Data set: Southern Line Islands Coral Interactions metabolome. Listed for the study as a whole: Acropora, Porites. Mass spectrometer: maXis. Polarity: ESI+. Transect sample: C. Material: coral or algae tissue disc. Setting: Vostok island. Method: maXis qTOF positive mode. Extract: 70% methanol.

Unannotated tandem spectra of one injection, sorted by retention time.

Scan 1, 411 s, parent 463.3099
461.296: 10000, 461.267: 9840, 406.273: 7967, 337.159: 8749, 310.324: 8589, 257.093: 7967, 247.214: 8749, 233.108: 7344, 217.134: 8903, 199.031: 8749

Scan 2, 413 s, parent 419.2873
417.310: 6443, 370.016: 5095, 321.147: 9134, 309.209: 4711, 251.128: 5194, 238.136: 4808, 221.055: 8079, 219.132: 4040, 200.761: 4423, 146.983: 10000

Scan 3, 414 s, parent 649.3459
389.301: 10000, 371.297: 4614, 335.077: 3384, 315.263: 3589, 303.205: 2666, 171.121: 2922, 156.020: 2769, 135.116: 4204, 133.104: 2871, 131.091: 2717

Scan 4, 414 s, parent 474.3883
456.367: 1946, 433.264: 1968, 426.212: 1471, 364.083: 1041, 305.128: 1108, 289.139: 1086, 236.149: 10000, 144.106: 1312, 140.077: 995, 126.905: 1063

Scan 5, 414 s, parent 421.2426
419.277: 10000, 419.185: 1740, 332.195: 1432, 321.141: 1611, 293.138: 2354, 221.055: 2559, 197.025: 1842, 147.987: 1458, 146.980: 2812, 99.086: 1483

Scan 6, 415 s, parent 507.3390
446.271: 4118, 445.267: 10000, 370.958: 3210, 280.970: 2781, 277.179: 3047, 194.999: 2568, 149.091: 2834, 145.996: 2888, 130.123: 6042, 123.117: 2460

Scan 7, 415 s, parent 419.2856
322.144: 6892, 315.205: 6619, 306.667: 7158, 293.131: 10000, 271.067: 5675, 247.211: 6217, 230.913: 5944, 163.000: 7028, 155.107: 6347, 127.037: 5808

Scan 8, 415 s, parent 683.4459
683.436: 10000, 552.216: 2030, 546.385: 2573, 489.383: 2129, 479.252: 1881, 371.253: 1980, 333.197: 2278, 319.154: 2327, 293.173: 1881, 263.131: 2030

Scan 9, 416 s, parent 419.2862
373.146: 5183, 356.699: 6870, 348.195: 5423, 309.202: 10000, 293.108: 5666, 285.119: 5785, 188.146: 5423, 179.069: 5064, 139.070: 5183, 133.035: 6025

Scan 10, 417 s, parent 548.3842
548.377: 2783, 487.294: 1547, 461.267: 1649, 443.259: 1727, 421.516: 1753, 383.899: 1340, 365.307: 1547, 217.864: 1340, 184.072: 10000, 133.083: 1855

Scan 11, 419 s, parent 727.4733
696.683: 8753, 665.211: 8753, 515.339: 8959, 390.304: 9377, 388.240: 8959, 349.266: 10000, 342.157: 8959, 331.242: 8542, 279.132: 8959, 104.109: 8336

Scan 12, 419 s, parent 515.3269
515.319: 10000, 485.797: 876, 459.281: 1121, 451.282: 858, 382.197: 858, 334.175: 928, 314.277: 876, 183.062: 1033, 159.118: 858, 104.117: 893

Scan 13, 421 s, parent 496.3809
494.352: 2294, 409.294: 6650, 393.298: 2432, 353.296: 2798, 311.179: 2751, 236.152: 4541, 184.076: 4634, 125.001: 4036, 104.107: 10000, 62.013: 2935

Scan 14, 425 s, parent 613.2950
611.359: 8025, 362.970: 6051, 338.145: 7162, 336.130: 7041, 335.219: 8521, 335.127: 10000, 333.200: 6299, 309.164: 5803, 301.141: 10000, 249.089: 6422

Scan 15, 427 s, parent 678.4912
404.344: 7935, 321.201: 7461, 302.152: 7461, 270.317: 7617, 247.201: 10000, 221.146: 9839, 192.119: 8730, 177.115: 8096, 165.126: 9048, 165.096: 8413

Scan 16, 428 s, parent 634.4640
570.721: 3684, 387.173: 3486, 364.295: 3618, 335.223: 3750, 301.150: 3420, 291.231: 10000, 270.324: 4670, 212.138: 4343, 177.114: 5063, 162.094: 3289

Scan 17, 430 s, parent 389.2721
371.253: 7040, 318.901: 9855, 295.160: 7179, 252.911: 6335, 241.177: 7603, 150.045: 7603, 149.025: 10000, 148.111: 7603, 109.097: 6335, 95.088: 7324

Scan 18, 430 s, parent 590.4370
449.242: 4299, 446.285: 6055, 380.708: 4299, 376.327: 6489, 291.224: 4473, 291.169: 4824, 263.124: 5000, 165.091: 6313, 148.091: 5088, 133.088: 10000

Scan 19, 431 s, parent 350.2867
294.214: 1493, 293.210: 3198, 275.205: 1777, 180.150: 2795, 179.143: 10000, 161.138: 1659, 137.099: 2537, 135.077: 1825, 124.086: 4385, 123.081: 8579

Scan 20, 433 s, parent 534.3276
534.325: 2489, 532.374: 3547, 531.394: 6499, 449.286: 3318, 448.291: 2720, 447.285: 10000, 429.267: 3826, 416.258: 2673, 190.023: 3042, 121.105: 2443

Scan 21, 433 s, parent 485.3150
483.361: 709, 479.255: 749, 446.274: 1015, 445.269: 10000, 427.260: 1300, 310.835: 699, 247.207: 660, 176.993: 1646, 145.996: 798, 133.088: 1556

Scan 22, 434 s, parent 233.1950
217.158: 10000, 175.112: 5347, 166.079: 7285, 165.083: 3799, 161.098: 5195, 160.043: 4109, 153.017: 4419, 145.070: 5117, 131.086: 4187, 107.070: 4031

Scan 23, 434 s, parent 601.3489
565.309: 3955, 503.176: 2825, 492.346: 4180, 474.489: 3333, 370.199: 2825, 342.318: 2825, 341.305: 10000, 275.122: 2881, 155.010: 3560, 123.111: 2993

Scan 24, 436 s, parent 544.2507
541.044: 3232, 487.278: 3962, 461.225: 3962, 441.995: 3293, 423.018: 4023, 379.463: 3049, 374.228: 8047, 372.229: 10000, 293.173: 3538, 104.106: 3599

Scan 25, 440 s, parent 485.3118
446.270: 1202, 445.383: 434, 445.267: 10000, 427.258: 1558, 365.308: 457, 293.214: 419, 247.204: 426, 194.998: 589, 176.989: 775, 145.994: 651

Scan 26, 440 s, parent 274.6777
273.165: 3872, 192.958: 2957, 184.074: 6880, 162.948: 7363, 136.934: 10000, 118.920: 3171, 112.994: 6504, 104.110: 3386, 75.969: 3171, 47.057: 2795

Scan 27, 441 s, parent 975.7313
738.332: 1578, 532.372: 3459, 512.386: 1466, 512.343: 1466, 511.394: 3008, 510.389: 10000, 467.331: 2593, 388.267: 1578, 346.269: 1804, 104.108: 3157

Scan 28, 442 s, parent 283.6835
268.136: 8999, 260.104: 8599, 248.056: 10000, 185.074: 9399, 184.068: 8999, 183.995: 9600, 159.058: 9399, 125.128: 8198, 121.098: 8198, 109.102: 9600

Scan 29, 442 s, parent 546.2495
375.224: 4688, 374.225: 5366, 373.230: 9272, 372.226: 10000, 305.173: 2500, 277.899: 3020, 210.083: 2605, 116.109: 4844, 99.100: 3125, 98.985: 2605

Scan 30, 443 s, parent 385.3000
350.405: 9075, 329.191: 8000, 324.316: 6925, 289.115: 6460, 256.869: 6460, 206.155: 6770, 176.114: 10000, 139.080: 7690, 137.129: 6460, 102.092: 7075
